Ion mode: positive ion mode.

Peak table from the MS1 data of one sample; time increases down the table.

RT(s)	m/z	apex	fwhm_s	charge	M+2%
481	542.357	1.1e4	4	1	-
481	724.518	6.6e3	29	-	-
481	236.070	4.8e3	6	-	-
481	744.589	1.0e4	46	1	98
481	734.566	1.0e4	57	-	-
481	813.683	3.2e3	21	-	-
481	562.421	2.7e3	4	1	-
482	422.302	5.2e3	6	1	-
482	772.610	3.4e3	46	1	-
482	591.379	8.5e3	3	1	-
483	560.410	5.3e3	19	1	-
483	217.104	6.5e3	3	-	-
483	284.910	2.7e3	4	-	-
484	707.592	3.0e3	28	-	-
484	184.073	1.4e4	60	-	-
484	774.609	2.7e3	3	1	-
484	271.158	2.6e3	3	-	-
484	540.534	1.7e4	3	1	-
484	466.534	2.8e3	4	1	-
485	236.073	4.6e3	3	-	-
485	564.437	4.4e3	5	-	-
485	713.444	5.1e3	17	-	-
485	586.420	3.6e3	3	-	-
486	305.158	3.2e3	21	-	-
486	437.189	3.8e3	3	-	-
486	774.542	3.2e3	11	-	-
486	748.525	4.0e3	24	-	-
486	866.530	2.7e3	34	-	-
487	229.139	4.8e3	3	-	-
487	280.095	2.8e3	3	-	-
487	796.514	4.6e3	17	-	-
487	568.371	3.2e3	4	-	-
488	546.392	6.6e3	5	1	-
488	158.154	3.2e3	98	-	-
488	798.539	2.1e4	21	-	-
488	770.607	4.7e3	47	-	-
488	822.528	3.4e3	14	1	-
489	380.209	1.5e4	4	1	36
489	413.266	1.3e4	21	1	-
489	339.182	1.1e4	4	1	33
489	666.478	1.0e4	20	1	-
489	794.586	9.6e3	7	-	-
489	854.562	7.7e3	7	1	-
489	824.552	7.1e3	22	-	-
489	437.195	3.9e3	9	-	-
489	802.534	3.6e3	3	-	-
489	327.224	3.5e3	3	-	-
489	743.548	3.3e3	9	-	-
489	814.570	2.0e4	3	1	-
489	625.391	1.9e4	12	1	-
489	265.253	1.6e4	3	1	-
489	792.584	1.6e4	8	-	-
489	725.830	1.5e4	2	-	-
489	808.873	1.3e4	3	-	-
489	876.568	1.2e4	6	1	30
489	790.557	1.2e4	8	1	-
489	740.555	1.2e4	3	-	-
489	856.578	1.1e4	3	1	30
489	783.073	9.6e3	2	-	-
489	741.532	9.3e3	21	1	-
489	816.580	9.3e3	4	1	-
489	301.075	7.6e3	12	-	-
489	848.539	7.1e3	6	1	-
489	815.570	6.4e3	3	-	-
489	793.559	5.5e3	4	-	-
489	846.534	4.9e3	10	1	-
489	750.534	3.9e3	39	1	-
489	818.597	3.6e3	14	-	-
489	668.499	3.2e3	7	-	-
489	283.261	2.7e3	1	-	-
489	599.502	2.7e3	31	1	-
489	378.211	2.6e3	4	1	-
489	494.317	9.5e3	32	1	-
489	898.550	4.7e3	5	1	-
489	749.517	4.5e3	8	-	-
489	166.102	4.0e3	3	-	-
489	771.498	3.8e3	9	1	37
489	795.576	3.6e3	8	-	-
489	764.545	3.4e3	4	-	-
490	730.523	4.1e3	2	-	-
490	915.549	2.7e3	7	1	41
491	236.073	5.2e3	4	-	-
491	681.577	5.0e3	4	1	-
491	147.932	6.1e3	26	-	-
491	516.385	2.8e3	5	-	-
492	339.346	2.9e3	17	-	-
492	651.566	5.6e3	3	1	13
492	218.151	3.1e3	4	-	-
492	383.203	8.5e3	20	-	-
492	280.098	3.1e3	4	-	-
493	293.282	8.1e3	3	1	-
493	359.241	6.2e3	50	-	-
493	275.274	2.9e3	4	-	-
493	421.234	2.9e3	15	-	-
493	590.456	2.8e3	5	-	-
493	197.173	2.1e4	98	-	-
493	196.312	4.3e3	54	-	-
493	280.095	3.0e3	4	-	-
494	194.153	1.6e4	147	-	-
494	719.626	1.1e4	4	1	-
494	199.188	7.7e3	85	-	-
494	915.542	2.8e3	16	-	-
494	199.037	2.8e3	3	-	-
494	496.375	2.8e3	3	-	-
494	512.503	4.8e3	4	1	-
495	236.070	5.2e3	7	-	-
496	354.285	7.1e3	57	-	-
496	229.139	6.8e3	3	-	-
497	494.564	7.7e3	4	-	-
497	666.474	3.5e3	12	-	-
497	189.111	2.8e3	3	-	-
497	428.335	6.1e3	25	-	-
497	247.167	4.5e3	34	-	-
497	357.137	7.0e3	88	-	-
497	319.298	6.4e3	3	1	-
497	399.250	2.8e3	15	-	-
498	568.427	7.8e3	3	1	13
498	280.098	3.9e3	5	-	-
498	217.104	7.0e3	15	-	-
498	472.363	5.8e3	23	-	-
498	236.073	5.4e3	6	-	-
499	220.026	3.9e3	4	-	-
500	516.388	4.0e3	14	-	-
500	610.578	4.5e3	3	1	-
500	560.411	3.0e3	15	-	-
501	229.142	8.0e3	16	-	-
501	828.550	3.1e3	5	-	-
502	136.021	4.6e3	170	-	-
502	218.151	3.1e3	11	-	-
502	341.303	5.0e3	3	1	-
502	312.091	4.4e3	4	-	-
502	820.522	4.2e3	16	-	-
503	217.107	6.9e3	1	-	-
503	149.081	5.1e3	60	-	-
503	633.150	8.7e3	2	1	40
503	355.068	4.7e3	2	1	-
503	371.098	4.5e3	3	1	26
503	248.055	4.0e3	42	-	-
503	371.104	4.5e3	3	-	-
504	230.141	2.9e3	9	-	-
505	236.070	5.0e3	5	-	-
506	217.104	6.9e3	3	-	-
506	229.139	7.2e3	4	-	-
507	236.073	5.1e3	5	-	-
507	776.585	6.6e3	3	1	-
507	685.433	9.4e3	11	-	-
508	147.931	6.5e3	17	-	-
508	721.637	3.0e3	3	1	-
508	708.505	2.0e4	12	1	-
508	732.556	1.9e4	6	1	-
508	721.646	3.2e3	5	1	-
508	737.514	5.2e3	5	1	-
508	567.376	8.8e3	4	-	-
508	686.440	3.9e3	12	1	-
509	522.595	1.1e4	4	1	7
509	693.491	9.1e3	4	1	10
509	607.389	3.5e3	12	1	18
509	688.533	2.0e4	4	1	8
509	324.326	2.8e3	4	-	-
509	415.337	2.7e3	2	1	-
509	593.394	6.3e3	3	1	13
509	280.095	2.9e3	3	-	-
510	649.463	1.6e4	4	1	8
510	209.203	1.8e4	1	-	-
510	284.297	1.8e4	1	1	-
510	393.215	8.7e3	3	-	-
510	280.099	8.1e3	2	-	-
510	167.995	5.7e3	2	-	-
510	132.055	4.8e3	2	-	-
510	382.313	3.2e3	3	-	-
510	179.063	2.8e3	1	-	-
510	147.090	2.6e3	20	-	-
511	236.070	5.4e3	11	-	-
511	445.332	3.3e3	9	-	-
511	427.305	6.6e3	66	-	-
511	807.564	4.5e3	9	-	-
511	628.513	3.9e3	4	1	-
511	872.538	3.4e3	27	1	-
511	746.594	3.1e3	12	-	-
511	556.457	2.0e4	4	1	-
511	512.430	6.6e3	4	1	-
511	584.486	6.5e3	4	1	-
511	820.524	4.2e3	12	-	-
511	889.526	4.0e3	28	-	-
511	271.154	3.0e3	4	-	-
512	473.360	7.8e3	5	1	-
512	217.104	6.6e3	16	-	-
512	540.463	6.1e3	4	1	-
512	229.142	7.8e3	1	-	-
513	638.607	3.7e3	4	1	13
513	280.095	3.0e3	2	-	-
514	261.130	6.4e3	88	-	-
514	516.391	2.9e3	4	-	-
514	359.241	5.8e3	47	-	-
514	236.073	4.5e3	3	-	-
515	445.337	2.6e3	19	-	-
515	217.107	6.8e3	8	-	-
515	280.098	3.2e3	10	-	-
515	472.362	3.2e3	20	-	-
515	413.471	1.3e4	2	-	-
